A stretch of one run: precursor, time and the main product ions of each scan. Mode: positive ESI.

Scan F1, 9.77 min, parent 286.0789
strong (>30%): 228.1199
medium (5-30%): 80.9479 116.9690 202.8656 208.0933 210.8864 215.8860 217.1123 230.8676 235.8718 243.8910 245.8808 246.8755 261.8931

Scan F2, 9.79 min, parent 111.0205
strong (>30%): 90.5065

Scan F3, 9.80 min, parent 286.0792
strong (>30%): 228.1220 243.8833 261.8969
medium (5-30%): 80.9454 140.9049 194.8660 211.1806 215.8966 217.8820 218.8816 227.0891 284.2890 284.3205
weak (<5%): 229.1690

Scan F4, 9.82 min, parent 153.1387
strong (>30%): 153.1379
medium (5-30%): 126.0666

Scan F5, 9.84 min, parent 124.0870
strong (>30%): 124.0864
weak (<5%): 83.0601

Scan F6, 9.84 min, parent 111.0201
strong (>30%): 110.0729 111.0555 111.0946
medium (5-30%): 111.0180

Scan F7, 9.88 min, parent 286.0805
strong (>30%): 228.1189
medium (5-30%): 80.9472 116.9710 192.8781 227.9155 227.9410 229.1172 244.1501 261.8970 262.8950 263.9024 284.2945 284.3355
weak (<5%): 228.2523

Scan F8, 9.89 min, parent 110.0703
strong (>30%): 99.5110 110.0720

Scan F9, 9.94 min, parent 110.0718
strong (>30%): 110.0724
weak (<5%): 87.9941 96.0112

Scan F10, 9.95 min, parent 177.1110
strong (>30%): 96.0801 119.0553 135.0686 148.0810 158.9585 161.1077

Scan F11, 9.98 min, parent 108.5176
strong (>30%): 80.9422 81.9384 85.9428 89.0067 98.9508 100.0415 105.0149

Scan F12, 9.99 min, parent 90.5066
strong (>30%): 78.9998 87.0032 88.0040
medium (5-30%): 79.9952 83.9968 89.0020

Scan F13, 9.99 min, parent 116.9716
strong (>30%): 84.9503 85.9452 95.9423 113.9619 116.9720
medium (5-30%): 97.9690 99.9481 99.9676 108.9605 110.9559

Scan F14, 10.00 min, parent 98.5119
strong (>30%): 87.0036
medium (5-30%): 77.0777 77.9979 78.9984 79.9969 82.9948 83.9505 83.9962 88.0046 89.9386 92.9468 95.9526 96.0065
weak (<5%): 97.0080

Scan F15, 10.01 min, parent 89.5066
strong (>30%): 77.9976 87.0033
medium (5-30%): 86.0051 88.0040
weak (<5%): 81.9369 82.9992

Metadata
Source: Homo sapiens
MS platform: maXis
Study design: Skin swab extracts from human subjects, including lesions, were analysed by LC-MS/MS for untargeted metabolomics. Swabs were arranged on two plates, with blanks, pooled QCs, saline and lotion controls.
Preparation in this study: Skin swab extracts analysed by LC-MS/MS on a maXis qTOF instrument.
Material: skin swab extract
Project: skin swabs
